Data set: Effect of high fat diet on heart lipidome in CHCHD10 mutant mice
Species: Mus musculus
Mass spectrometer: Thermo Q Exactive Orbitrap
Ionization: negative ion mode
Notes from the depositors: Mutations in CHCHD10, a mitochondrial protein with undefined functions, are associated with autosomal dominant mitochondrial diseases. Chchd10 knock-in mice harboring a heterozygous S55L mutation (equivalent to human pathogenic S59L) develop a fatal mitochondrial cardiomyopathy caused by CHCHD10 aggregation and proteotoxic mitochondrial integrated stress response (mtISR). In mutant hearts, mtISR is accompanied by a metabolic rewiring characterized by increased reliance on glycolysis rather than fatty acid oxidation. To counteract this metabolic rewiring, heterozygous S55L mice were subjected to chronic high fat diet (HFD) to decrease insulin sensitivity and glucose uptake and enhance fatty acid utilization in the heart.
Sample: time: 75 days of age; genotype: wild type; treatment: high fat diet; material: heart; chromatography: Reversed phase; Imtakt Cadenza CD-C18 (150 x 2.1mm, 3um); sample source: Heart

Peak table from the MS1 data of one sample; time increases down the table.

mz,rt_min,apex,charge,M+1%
786.6358,22.31,1.4e5,1,49
904.7120,22.31,7.0e4,1,48
248.9218,22.31,6.7e4,-,-
1023.7639,22.33,6.5e4,1,65
1415.9001,22.33,6.3e4,1,93
980.7699,22.35,8.3e4,1,62
1491.9276,22.35,7.1e4,1,107
1541.9486,22.35,6.5e4,1,101
1441.9126,22.35,6.5e4,1,87
1467.9294,22.37,5.9e5,1,89
1419.9337,22.37,3.9e5,1,87
1530.9251,22.37,1.2e5,1,84
1552.9092,22.37,1.0e5,1,89
755.6525,22.37,1.0e5,1,41
1061.7796,22.37,8.7e4,-,-
738.6622,22.39,1.4e5,1,52
1012.7698,22.41,4.9e5,1,46
828.6493,22.41,2.1e5,1,56
726.5603,22.41,1.0e5,1,60
695.6382,22.43,2.8e5,1,30
1580.9361,22.43,1.4e5,1,101
1585.9350,22.43,1.2e5,1,102
706.6354,22.45,5.7e5,1,45
985.7480,22.45,4.9e5,1,61
326.1879,22.45,1.6e5,-,-
723.6259,22.45,1.5e5,1,38
265.1479,22.45,1.3e5,-,-
374.2451,22.45,8.9e4,-,-
373.9945,22.45,7.9e4,2,47
1496.2190,22.45,7.6e4,-,-
794.6233,22.45,7.2e4,1,66
702.6172,22.45,6.9e4,1,20
407.2816,22.45,6.5e4,-,-
712.6465,22.47,7.7e5,1,47
293.1761,22.47,4.6e5,-,-
669.6235,22.47,4.1e5,1,24
1433.9497,22.47,2.5e5,1,102
729.6364,22.47,2.1e5,1,49
747.4793,22.47,2.0e5,2,95
685.6104,22.47,1.7e5,-,-
1533.9211,22.47,1.6e5,1,74
1151.8110,22.47,1.2e5,1,82
1011.7639,22.49,5.9e5,-,-
1037.7795,22.49,5.0e5,1,75
763.6035,22.49,1.8e5,1,66
946.7902,22.49,1.7e5,1,61
960.8063,22.49,1.3e5,1,78
1369.9181,22.49,9.8e4,1,93
1065.7945,22.49,6.1e4,2,73
1015.7896,22.49,6.0e4,-,-
1546.9811,22.51,3.7e5,1,55
634.6115,22.51,3.1e5,1,54
748.6068,22.51,1.8e5,1,46
988.7720,22.51,9.1e4,-,-
974.8226,22.51,8.6e4,1,65
1493.9450,22.53,5.6e5,1,89
1056.8001,22.53,3.1e5,1,90
1443.9311,22.53,2.4e5,1,106
1417.9136,22.53,7.0e4,-,-
664.6234,22.55,7.3e4,-,-
779.5985,22.57,5.8e5,1,54
735.4788,22.57,1.8e5,2,82
759.7595,22.57,1.5e5,1,47
1449.8171,22.61,6.1e5,3,151
766.5381,22.61,2.9e5,-,-
1485.9099,22.61,2.4e5,-,-
639.5756,22.61,2.2e5,-,-
830.5913,22.61,2.0e5,-,-
1390.8817,22.61,1.9e5,-,-
609.5569,22.61,1.7e5,-,-
1475.4219,22.61,1.6e5,-,-
581.5260,22.61,1.5e5,-,-
831.6585,22.61,1.2e5,-,-
1447.7194,22.63,7.7e5,2,88
362.1196,22.63,2.7e5,-,-
1449.7269,22.63,2.7e5,2,135
1432.9376,22.63,2.2e5,-,-
695.9950,22.63,1.7e5,-,-
362.3702,22.63,1.7e5,-,-
233.1544,22.63,1.4e5,-,-
689.0054,22.63,1.3e5,-,-
1547.8778,22.63,1.0e5,-,-
362.7467,22.63,6.4e4,-,-
361.7415,22.63,6.4e4,-,-
1448.2590,22.65,3.1e5,-,-
849.4683,22.65,1.6e5,-,-
748.4850,22.66,2.5e5,2,92
1447.5048,22.66,2.1e5,-,-
1449.3749,22.66,2.1e5,-,-
1118.6959,22.66,1.4e5,-,-
736.4866,22.68,6.1e5,2,115
1265.9820,22.68,3.7e5,-,-
1418.9251,22.68,1.4e5,-,-
1032.8000,22.68,1.4e5,1,97
1546.8764,22.68,1.3e5,-,-
682.6353,22.70,2.6e5,1,40
1486.9233,22.70,1.7e5,-,-
1475.1748,22.70,1.6e5,-,-
695.4660,22.70,1.5e5,-,-
1410.9567,22.70,1.0e5,-,-
850.4736,22.70,8.1e4,-,-
648.6273,22.72,3.6e5,1,38
726.6610,22.72,1.9e5,1,42
720.6509,22.72,1.2e5,-,-
831.8173,22.72,9.5e4,1,70
368.4979,22.72,7.2e4,-,-
1481.9518,22.72,7.0e4,-,-
684.6061,22.74,3.2e5,1,47
749.4911,22.74,1.3e5,-,-
1438.9736,22.74,1.3e5,-,-
1519.9498,22.74,1.2e5,-,-
633.8847,22.74,7.3e4,-,-
1040.8009,22.76,2.2e5,1,47
678.6408,22.76,9.0e4,-,-
762.6228,22.76,6.0e4,-,-
1013.7792,22.78,3.7e5,1,74
1461.9782,22.78,3.4e5,1,86
652.6249,22.78,2.0e5,1,36
1487.9226,22.78,1.1e5,-,-
696.9920,22.78,7.1e4,-,-
857.4739,22.78,6.4e4,-,-
1039.7949,22.80,2.1e5,-,-
309.1706,22.80,7.1e4,-,-
1548.8918,22.80,6.2e4,-,-
1449.8272,22.82,5.9e5,1,74
1449.7348,22.82,2.6e5,-,-
821.5643,22.82,6.4e4,-,-
725.4900,22.84,4.9e5,-,-
362.7490,22.84,2.6e5,-,-
1449.6822,22.84,1.3e5,-,-
459.3268,22.84,1.0e5,-,-
363.0011,22.84,9.1e4,-,-
766.6928,22.84,8.0e4,-,-
362.6229,22.84,7.6e4,-,-
1533.9308,22.84,7.3e4,1,83
1420.9429,22.84,6.8e4,-,-
297.2434,22.84,6.3e4,-,-
737.4943,22.86,5.9e5,2,100
1452.1393,22.86,2.1e5,-,-
1452.2311,22.86,1.1e5,-,-
481.3318,22.86,1.1e5,-,-
582.5293,22.86,7.1e4,-,-
1016.8031,22.86,6.0e4,-,-
1455.9696,22.88,6.5e5,1,87
1481.9796,22.88,4.1e5,1,84
369.0011,22.88,1.3e5,-,-
1476.2420,22.88,1.1e5,-,-
453.2871,22.88,1.1e5,-,-
294.1791,22.88,1.1e5,-,-
369.2523,22.88,1.0e5,-,-
1549.9031,22.88,8.9e4,-,-
635.8816,22.88,7.7e4,-,-
859.4895,22.88,6.8e4,-,-
367.2636,22.88,6.4e4,-,-
833.4720,22.90,2.5e5,1,37
690.0048,22.90,2.0e5,-,-
801.8066,22.90,1.9e5,1,66
236.1055,22.90,1.2e5,1,16
221.1546,22.90,1.2e5,-,-
1488.9278,22.90,8.4e4,-,-
832.6074,22.90,7.0e4,-,-
779.5803,22.90,6.4e4,-,-
901.8947,22.90,6.2e4,-,-
1527.0110,22.92,7.9e5,1,65
473.2822,22.92,2.1e5,1,31
740.6769,22.92,2.1e5,1,56
698.6573,22.92,6.1e4,-,-
708.6511,22.94,6.9e5,1,49
692.0012,22.94,6.3e5,-,-
1437.9785,22.94,4.7e5,1,91
1431.9723,22.94,2.9e5,1,104
725.6416,22.94,7.8e4,-,-
917.8908,22.94,6.4e4,1,90
1513.9466,22.94,6.3e4,1,58
666.6396,22.94,6.3e4,-,-
632.9382,22.94,6.2e4,-,-
1466.9769,22.96,1.9e5,-,-
1468.0044,22.96,6.0e4,-,-
1407.9713,22.99,6.4e5,1,92
1266.9860,22.99,1.1e5,-,-
602.8915,22.99,7.9e4,1,38
873.8642,22.99,7.1e4,1,68
1491.0166,22.99,6.2e4,-,-
1457.9827,23.01,7.4e5,-,-
1433.9860,23.01,4.3e5,-,-
1566.9666,23.01,1.0e5,-,-
299.2592,23.01,6.1e4,-,-
1374.9524,23.01,6.0e4,-,-
1198.8774,23.03,3.2e5,1,81
1399.9641,23.07,6.9e5,1,85
1458.9878,23.07,5.6e5,-,-
739.0033,23.07,1.8e5,2,59
1224.8926,23.07,1.5e5,1,102
363.2533,23.07,6.9e4,-,-
784.7032,23.07,6.6e4,-,-
794.6217,23.09,6.5e5,1,49
1434.9906,23.09,3.6e5,-,-
725.9956,23.09,2.4e5,2,53
1451.8427,23.09,1.2e5,1,78
793.6142,23.09,9.8e4,-,-
754.6926,23.09,9.2e4,1,58
380.2719,23.09,9.0e4,-,-
1242.9041,23.11,1.8e5,1,79
1530.0359,23.11,1.6e5,1,55
1413.9826,23.11,7.9e4,1,91
407.2815,23.11,7.1e4,-,-
1466.0100,23.13,6.8e5,1,84
722.6669,23.13,2.0e5,1,49
1510.0131,23.13,9.0e4,1,115
1439.9984,23.15,2.5e5,1,79
1459.9985,23.17,7.5e5,1,87
1100.8266,23.17,6.4e5,1,69
691.0018,23.17,5.6e5,-,-
1409.9822,23.17,4.3e5,1,70
379.2690,23.17,3.3e5,-,-
1492.0278,23.17,1.9e5,1,78
843.8541,23.17,1.5e5,1,73
847.6608,23.17,8.9e4,1,61
794.7240,23.17,6.1e4,1,59
377.2732,23.19,7.2e4,-,-
1167.9515,23.21,9.2e4,1,84
1375.9607,23.21,6.3e4,1,75
1486.0112,23.25,7.5e5,1,88
724.6827,23.25,8.6e4,1,51
785.7005,23.25,6.1e4,1,45
1507.0440,23.27,6.2e5,1,42
1076.8270,23.27,2.6e5,1,70
768.7093,23.27,1.5e5,1,59
1512.0311,23.29,1.8e5,1,103
1226.9100,23.31,4.4e5,1,80
1488.0261,23.31,3.8e5,1,71
1465.9708,23.31,3.0e5,-,-
1442.0144,23.31,1.4e5,1,89
1469.0308,23.31,1.1e5,1,39
1415.9989,23.31,7.6e4,1,73
1463.0193,23.33,2.5e5,-,-
1052.8278,23.33,2.2e5,1,67
265.1482,23.33,1.3e5,-,-
1103.8425,23.33,7.8e4,-,-
1114.8421,23.33,7.8e4,1,89
881.4778,23.35,7.4e4,1,38
1439.0210,23.39,2.9e5,-,-
632.8867,23.39,8.2e4,-,-
634.8820,23.41,1.8e5,1,50
1465.0392,23.41,1.5e5,-,-
1169.9695,23.41,1.2e5,1,96
633.8859,23.41,9.1e4,-,-
885.9020,23.41,8.9e4,1,80
782.7252,23.41,7.3e4,1,61
1495.0470,23.41,6.7e4,1,63
1491.0469,23.41,6.7e4,-,-
1483.0421,23.43,3.9e5,1,38
1128.8591,23.43,2.5e5,1,75
312.1726,23.43,1.6e5,-,-
602.8921,23.43,1.1e5,-,-
1515.0523,23.43,6.6e4,1,61
729.6770,23.43,6.1e4,1,37
231.9318,23.47,2.4e5,-,-
1509.0630,23.47,1.8e5,1,41
1418.0137,23.47,6.2e4,1,81
1130.8684,23.49,7.8e4,-,-
533.5306,23.49,7.4e4,1,40
1171.9831,23.51,8.7e4,1,73
1466.0451,23.51,8.4e4,1,80
1104.8586,23.53,1.3e5,1,68
1054.8430,23.55,1.1e5,1,72
796.7413,23.55,1.1e5,1,49
862.6857,23.57,2.1e5,1,63
752.7146,23.57,6.9e4,1,64
1080.8590,23.59,9.7e4,1,83
848.7726,23.63,9.6e4,1,58
339.2002,23.65,6.1e5,1,21
297.1533,23.65,2.9e5,1,21
1459.0492,23.65,1.7e5,1,38
874.7887,23.65,9.3e4,1,52
927.9495,23.65,7.1e4,1,79
1485.0701,23.65,6.2e4,-,-
876.8046,23.89,1.2e5,1,56
902.8202,23.89,9.2e4,1,62
1418.1061,23.89,7.7e4,1,113
1486.1666,24.17,1.2e5,1,120
904.8358,24.17,8.4e4,1,66
930.8514,24.19,7.3e4,1,64
832.6087,24.21,8.9e4,-,-
776.5601,24.21,7.2e4,-,-
766.5407,24.27,3.6e5,-,-
790.5405,24.27,3.5e5,1,53
774.5457,24.27,2.0e5,1,45
792.5552,24.27,1.7e5,1,42
885.5518,24.27,1.4e5,1,47
735.0448,24.27,1.2e5,1,51
878.5936,24.27,9.2e4,1,64
750.5459,24.27,8.2e4,1,36
855.5965,24.27,8.2e4,-,-
804.5776,24.27,8.2e4,1,43
747.5188,24.27,7.6e4,-,-
762.5094,24.27,6.8e4,1,52
850.5614,24.27,6.8e4,1,45
764.5250,24.27,6.6e4,1,37
748.5271,24.27,6.1e4,1,39
880.6078,24.27,6.1e4,1,42
932.8674,24.49,6.9e4,1,60
767.5439,24.55,1.9e5,-,-
854.5932,24.55,1.6e5,-,-
1466.9739,24.71,1.1e5,-,-
746.5150,24.77,1.7e5,1,55
832.6094,25.15,9.6e4,-,-
271.0553,25.25,1.1e5,1,13
424.1785,25.38,1.0e5,-,-
492.1101,25.40,1.9e5,-,-
410.1626,25.40,1.5e5,-,-
255.8226,25.40,6.5e4,-,-
1190.0649,25.54,6.6e4,1,97
396.1468,25.56,1.5e5,-,-
494.1067,25.80,2.3e5,1,26
774.5463,25.82,1.6e5,1,55
792.5560,25.82,1.5e5,1,40
854.5940,25.82,1.4e5,1,52
830.5942,25.82,1.3e5,1,60
1185.7387,25.82,9.2e4,1,69
804.5786,25.82,9.2e4,1,48
1258.1275,25.90,1.7e5,1,92
407.1881,26.15,6.9e4,-,-
878.5944,26.36,7.5e4,1,46
379.1568,26.65,9.0e4,-,-
393.1726,26.88,8.9e4,-,-
254.0651,27.34,1.0e5,-,-
790.5409,27.38,3.1e5,1,46
766.5408,27.38,2.8e5,1,46
401.9258,27.38,1.5e5,-,-
774.5459,27.38,1.4e5,1,46
854.5934,27.38,1.3e5,1,59
885.5518,27.38,1.3e5,-,-
830.5939,27.38,1.1e5,1,53
850.5625,27.38,1.0e5,-,-
746.5149,27.38,8.7e4,-,-
458.0277,27.38,8.1e4,-,-
367.9070,27.38,7.6e4,-,-
826.5625,27.38,7.6e4,-,-
832.6088,27.38,7.5e4,1,60
804.5781,27.38,7.4e4,-,-
750.5459,27.38,6.6e4,-,-
663.8482,27.38,6.2e4,-,-
249.9784,27.40,4.7e5,1,5
605.8901,27.40,3.0e5,1,7
537.9018,27.40,3.0e5,1,5
673.8774,27.40,2.1e5,-,-
469.9136,27.40,2.0e5,-,-
741.8649,27.40,1.9e5,-,-
809.8514,27.40,1.7e5,-,-
510.8819,27.40,1.6e5,-,-
333.9386,27.40,1.4e5,-,-
646.8578,27.40,1.3e5,-,-
878.5933,27.40,1.2e5,-,-
877.8385,27.40,1.2e5,-,-
782.8332,27.40,1.0e5,-,-
442.8946,27.40,8.4e4,-,-
594.0026,27.40,8.1e4,1,26
265.9509,27.40,7.6e4,-,-
435.8946,27.40,7.0e4,-,-
706.9407,27.40,6.8e4,1,48
571.8692,27.40,6.5e4,-,-
661.9905,27.40,6.2e4,-,-
526.0153,27.40,6.1e4,-,-
384.9358,27.42,7.5e5,1,7
724.8739,27.42,6.3e5,1,13
792.8614,27.42,4.9e5,1,16
860.8488,27.42,3.3e5,-,-
928.8372,27.42,2.0e5,-,-
578.8698,27.42,1.4e5,-,-
439.8889,27.42,1.2e5,-,-
996.8249,27.42,1.2e5,-,-
714.8449,27.42,1.1e5,-,-
575.8638,27.42,1.0e5,-,-
643.8514,27.42,1.0e5,-,-
507.8764,27.42,9.7e4,-,-
850.8207,27.42,9.2e4,-,-
371.9013,27.42,8.6e4,-,-
1064.8107,27.42,8.2e4,-,-
711.8392,27.42,7.9e4,-,-
503.8820,27.42,7.8e4,1,24
248.9607,27.44,6.4e5,1,5
604.8725,27.44,5.3e5,-,-
536.8849,27.44,4.5e5,-,-
672.8603,27.44,4.5e5,-,-
235.9263,27.44,4.1e5,-,-
740.8477,27.44,3.8e5,-,-
808.8356,27.44,3.1e5,-,-
468.8972,27.44,2.7e5,1,4
876.8234,27.44,2.1e5,-,-
944.8108,27.44,1.4e5,1,59
582.8815,27.44,1.1e5,-,-
239.9497,27.44,1.1e5,-,-
689.8509,27.44,1.0e5,-,-
1012.7984,27.44,1.0e5,1,44
514.8936,27.44,9.6e4,-,-
650.8687,27.44,9.0e4,-,-
825.8260,27.44,9.0e4,-,-
757.8383,27.44,8.7e4,-,-
892.7985,27.44,8.2e4,-,-
